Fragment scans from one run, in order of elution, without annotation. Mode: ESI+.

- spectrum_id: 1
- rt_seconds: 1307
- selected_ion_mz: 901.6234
# mass	Abund
90.9763	31
226.9519	65
899.6086	31
901.6213	1000
END

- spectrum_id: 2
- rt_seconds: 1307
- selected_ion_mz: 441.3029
# mass	Abund
315.1575	50
439.3767	311
441.2987	1000
END

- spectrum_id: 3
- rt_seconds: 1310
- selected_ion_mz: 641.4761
# mass	Abund
211.0940	77
638.9100	99
639.4103	114
639.4587	17
639.9120	65
641.4742	1000
END

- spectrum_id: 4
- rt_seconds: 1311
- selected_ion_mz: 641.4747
# mass	Abund
211.0938	96
610.4024	36
638.9130	93
639.4103	122
639.4575	25
639.9116	57
641.4743	1000
END

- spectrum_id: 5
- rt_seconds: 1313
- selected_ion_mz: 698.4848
# mass	Abund
90.9773	20
226.9523	29
309.2794	16
663.4358	16
663.9354	18
664.4440	14
695.9531	18
696.4565	17
698.4860	1000
END

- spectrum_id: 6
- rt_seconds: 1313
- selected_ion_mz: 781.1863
# mass	Abund
90.9772	64
226.9509	65
778.5325	53
778.5732	51
781.1874	1000
END

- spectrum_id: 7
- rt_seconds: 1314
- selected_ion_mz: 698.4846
# mass	Abund
226.9511	14
309.2791	19
663.4355	29
663.9360	20
664.4402	15
695.9625	19
696.4572	18
696.9622	17
698.4852	1000
END

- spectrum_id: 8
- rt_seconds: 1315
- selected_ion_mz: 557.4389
# mass	Abund
226.9515	19
557.4384	1000
END

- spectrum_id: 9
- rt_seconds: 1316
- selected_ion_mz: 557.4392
# mass	Abund
557.3658	444
557.4384	1000
557.8677	255
END

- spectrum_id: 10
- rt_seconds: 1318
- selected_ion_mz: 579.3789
# mass	Abund
578.3719	14
579.3783	1000
END

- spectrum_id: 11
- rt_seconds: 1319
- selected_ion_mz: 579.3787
# mass	Abund
309.2791	18
579.3787	1000
END

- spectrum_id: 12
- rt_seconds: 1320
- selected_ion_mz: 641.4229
# mass	Abund
171.1388	8
309.2798	14
639.4052	10
641.4231	1000
END

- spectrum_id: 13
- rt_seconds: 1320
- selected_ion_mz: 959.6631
# mass	Abund
457.3618	23
959.6629	1000
END

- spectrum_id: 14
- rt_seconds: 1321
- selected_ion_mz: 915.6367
# mass	Abund
226.9519	13
915.6365	1000
END

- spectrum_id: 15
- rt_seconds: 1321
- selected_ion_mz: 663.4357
# mass	Abund
309.2784	10
457.3629	41
458.3668	21
525.3489	8
593.3373	10
597.3945	10
661.4180	11
661.4653	10
663.4361	1000
END

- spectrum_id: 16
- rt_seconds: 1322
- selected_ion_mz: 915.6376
# mass	Abund
90.9763	15
226.9521	19
915.6367	1000
END

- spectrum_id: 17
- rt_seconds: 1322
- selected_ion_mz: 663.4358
# mass	Abund
309.2778	11
457.3636	27
458.3684	9
631.4091	10
661.4528	11
661.9207	9
663.4356	1000
END

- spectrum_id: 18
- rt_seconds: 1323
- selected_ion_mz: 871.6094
# mass	Abund
90.9767	15
226.9518	24
309.2782	13
871.6108	1000
END

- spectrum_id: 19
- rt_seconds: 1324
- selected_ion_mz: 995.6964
# mass	Abund
90.9768	14
226.9524	13
755.4927	17
993.6826	391
995.6982	1000
END

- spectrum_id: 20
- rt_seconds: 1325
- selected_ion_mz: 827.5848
# mass	Abund
226.9523	32
827.5856	1000
END

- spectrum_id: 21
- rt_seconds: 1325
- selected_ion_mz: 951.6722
# mass	Abund
90.9767	21
226.9521	19
949.6573	399
951.6725	1000
END

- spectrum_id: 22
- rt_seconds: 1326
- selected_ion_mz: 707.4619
# mass	Abund
309.2798	18
640.9153	14
705.4738	20
707.4615	1000
END

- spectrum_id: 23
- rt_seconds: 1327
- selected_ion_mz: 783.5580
# mass	Abund
90.9769	24
184.0735	113
226.9517	51
750.4804	28
751.4921	88
751.9926	69
752.4939	29
781.4967	37
781.9954	35
783.5594	1000
END

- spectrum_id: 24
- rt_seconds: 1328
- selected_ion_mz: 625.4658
# mass	Abund
226.9514	24
623.4035	21
623.9067	26
625.4645	1000
END

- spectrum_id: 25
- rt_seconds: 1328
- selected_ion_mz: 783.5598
# mass	Abund
184.0735	95
226.9523	64
309.2798	30
750.4811	51
751.4897	85
751.9951	64
752.4992	36
781.4927	58
781.9936	61
783.5602	1000
END

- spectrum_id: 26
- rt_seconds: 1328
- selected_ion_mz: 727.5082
# mass	Abund
226.9528	15
662.4297	15
725.4625	20
727.5083	1000
END

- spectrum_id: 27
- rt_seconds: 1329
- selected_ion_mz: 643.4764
# mass	Abund
371.2911	22
640.9185	145
641.4212	171
641.4719	18
641.9230	115
643.4760	1000
END

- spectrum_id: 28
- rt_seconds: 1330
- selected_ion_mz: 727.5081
# mass	Abund
725.4557	10
725.9621	16
727.5075	1000
END

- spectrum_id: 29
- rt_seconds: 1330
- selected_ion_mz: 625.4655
# mass	Abund
623.4042	34
623.9031	27
625.4648	1000
END

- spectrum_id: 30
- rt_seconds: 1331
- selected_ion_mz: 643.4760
# mass	Abund
90.9762	8
371.2906	17
640.9175	59
641.4216	92
641.4670	8
641.9235	57
643.4758	1000
END

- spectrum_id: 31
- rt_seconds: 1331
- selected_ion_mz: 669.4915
# mass	Abund
653.4250	25
653.9230	18
669.4910	1000
END

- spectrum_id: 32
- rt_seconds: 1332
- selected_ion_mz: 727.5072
# mass	Abund
726.8163	12
727.1497	14
727.4582	20
727.5076	1000
END

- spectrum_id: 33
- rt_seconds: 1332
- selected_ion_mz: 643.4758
# mass	Abund
90.9764	8
371.2902	11
610.4042	6
640.9185	74
641.4207	79
641.9232	54
643.4750	1000
END

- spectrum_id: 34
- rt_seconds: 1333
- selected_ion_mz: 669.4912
# mass	Abund
226.9512	20
653.4231	27
667.4907	55
669.4916	1000
END

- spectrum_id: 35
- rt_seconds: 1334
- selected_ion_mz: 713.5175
# mass	Abund
226.9517	15
697.4485	15
713.5170	1000
END

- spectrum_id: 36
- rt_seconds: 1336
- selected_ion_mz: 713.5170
# mass	Abund
226.9515	10
713.5171	1000
END

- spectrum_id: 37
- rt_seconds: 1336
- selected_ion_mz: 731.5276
# mass	Abund
226.9514	14
698.4526	20
698.9581	18
728.9696	67
729.0095	19
729.4767	91
729.9751	68
731.5278	1000
END

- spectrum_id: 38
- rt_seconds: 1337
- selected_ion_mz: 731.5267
# mass	Abund
226.9519	8
698.4534	7
699.4622	6
728.9699	24
729.4750	40
729.9751	20
731.5280	1000
END

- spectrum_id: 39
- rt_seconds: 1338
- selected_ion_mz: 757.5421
# mass	Abund
184.0726	12
226.9515	21
755.4978	13
757.5431	1000
END

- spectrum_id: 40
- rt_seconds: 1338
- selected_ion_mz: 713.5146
# mass	Abund
226.9507	31
469.3302	33
677.4503	32
677.9506	32
713.5166	1000
END

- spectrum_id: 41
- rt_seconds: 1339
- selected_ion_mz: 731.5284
# mass	Abund
419.2270	6
728.9702	15
729.4760	24
729.9761	13
731.5284	1000
END

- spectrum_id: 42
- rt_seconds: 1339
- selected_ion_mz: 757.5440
# mass	Abund
184.0728	10
226.9512	7
757.5437	1000
END

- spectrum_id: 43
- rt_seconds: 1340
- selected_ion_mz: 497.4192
# mass	Abund
90.9764	156
158.9642	128
226.9516	405
495.3207	30
495.4018	51
497.4172	1000
END

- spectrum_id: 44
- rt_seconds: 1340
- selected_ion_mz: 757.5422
# mass	Abund
184.0744	10
226.9512	10
757.5424	1000
END

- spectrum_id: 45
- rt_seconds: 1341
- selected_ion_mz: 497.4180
# mass	Abund
90.9767	93
158.9637	87
226.9516	261
495.4025	23
497.4172	1000
END

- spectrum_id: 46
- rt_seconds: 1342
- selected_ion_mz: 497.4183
# mass	Abund
90.9768	48
158.9638	50
226.9515	139
495.3211	10
495.3993	11
497.4172	1000
END

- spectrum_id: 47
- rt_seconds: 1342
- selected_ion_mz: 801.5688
# mass	Abund
226.9512	18
463.2528	11
731.5280	26
732.5342	11
799.5707	14
801.5685	1000
END

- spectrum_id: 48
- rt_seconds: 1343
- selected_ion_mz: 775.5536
# mass	Abund
463.2514	5
775.5530	1000
END

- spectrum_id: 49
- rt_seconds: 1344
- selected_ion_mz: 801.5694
# mass	Abund
90.9774	7
226.9511	19
463.2507	11
801.5684	1000
END

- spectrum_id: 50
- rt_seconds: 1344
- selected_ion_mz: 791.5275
# mass	Abund
90.9771	36
226.9519	80
756.5289	88
757.0296	66
757.5298	33
789.5314	202
789.6060	51
791.5283	1000
END

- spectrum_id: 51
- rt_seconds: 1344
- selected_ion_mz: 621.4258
# mass	Abund
589.4017	35
589.9017	26
618.9028	53
619.4102	104
619.4373	151
619.9094	74
621.4248	1000
END

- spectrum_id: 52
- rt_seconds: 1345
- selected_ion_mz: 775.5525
# mass	Abund
463.2515	6
775.5537	1000
END

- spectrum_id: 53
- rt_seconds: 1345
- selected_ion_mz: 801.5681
# mass	Abund
90.9764	7
226.9519	32
463.2509	7
799.5790	9
801.5693	1000
END

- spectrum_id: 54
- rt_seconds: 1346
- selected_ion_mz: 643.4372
# mass	Abund
233.0763	19
610.4050	31
610.9028	25
611.4116	53
611.9166	26
640.9163	61
641.4225	118
641.9259	72
643.4375	1000
END

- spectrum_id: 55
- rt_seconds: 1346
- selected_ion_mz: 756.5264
# mass	Abund
226.9517	29
721.4803	14
756.5286	1000
END

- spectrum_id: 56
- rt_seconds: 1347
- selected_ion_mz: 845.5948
# mass	Abund
90.9763	22
226.9518	30
233.0765	26
643.4323	40
644.4371	13
775.5521	45
776.5557	30
779.4099	12
845.5968	1000
END

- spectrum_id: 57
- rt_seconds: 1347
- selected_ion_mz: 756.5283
# mass	Abund
226.9518	28
754.5526	14
756.5292	1000
END

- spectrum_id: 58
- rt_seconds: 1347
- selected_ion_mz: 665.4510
# mass	Abund
226.9504	21
632.4171	66
632.9184	52
633.4246	75
633.9259	55
662.9293	34
663.4335	124
663.4634	71
663.9352	89
665.4514	1000
END

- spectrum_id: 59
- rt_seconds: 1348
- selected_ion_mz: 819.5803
# mass	Abund
507.2784	10
819.5800	1000
END

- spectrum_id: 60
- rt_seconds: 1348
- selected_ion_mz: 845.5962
# mass	Abund
90.9765	7
226.9517	11
233.0758	23
507.2765	10
643.4312	32
644.4349	11
775.5539	15
779.4099	10
845.5963	1000
END

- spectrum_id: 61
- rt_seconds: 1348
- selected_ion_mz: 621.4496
# mass	Abund
211.0935	50
313.1824	21
553.3901	25
618.9019	21
619.4135	67
619.4378	99
619.9125	58
621.4489	1000
END

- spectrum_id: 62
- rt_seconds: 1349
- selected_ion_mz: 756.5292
# mass	Abund
226.9507	23
687.4614	15
754.5488	31
756.5283	1000
END

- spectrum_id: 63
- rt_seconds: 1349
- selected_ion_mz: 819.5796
# mass	Abund
507.2770	7
819.5798	1000
END

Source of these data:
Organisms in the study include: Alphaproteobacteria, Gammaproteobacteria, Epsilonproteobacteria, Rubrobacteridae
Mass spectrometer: maXis
Study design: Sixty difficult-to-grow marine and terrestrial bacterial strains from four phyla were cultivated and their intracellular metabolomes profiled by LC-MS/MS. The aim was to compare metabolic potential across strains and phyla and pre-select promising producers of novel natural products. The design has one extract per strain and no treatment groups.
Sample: material: bacterial cells; extract: acetone extract of biomass; method: C18 reversed phase, positive ESI, maXis QToF
Data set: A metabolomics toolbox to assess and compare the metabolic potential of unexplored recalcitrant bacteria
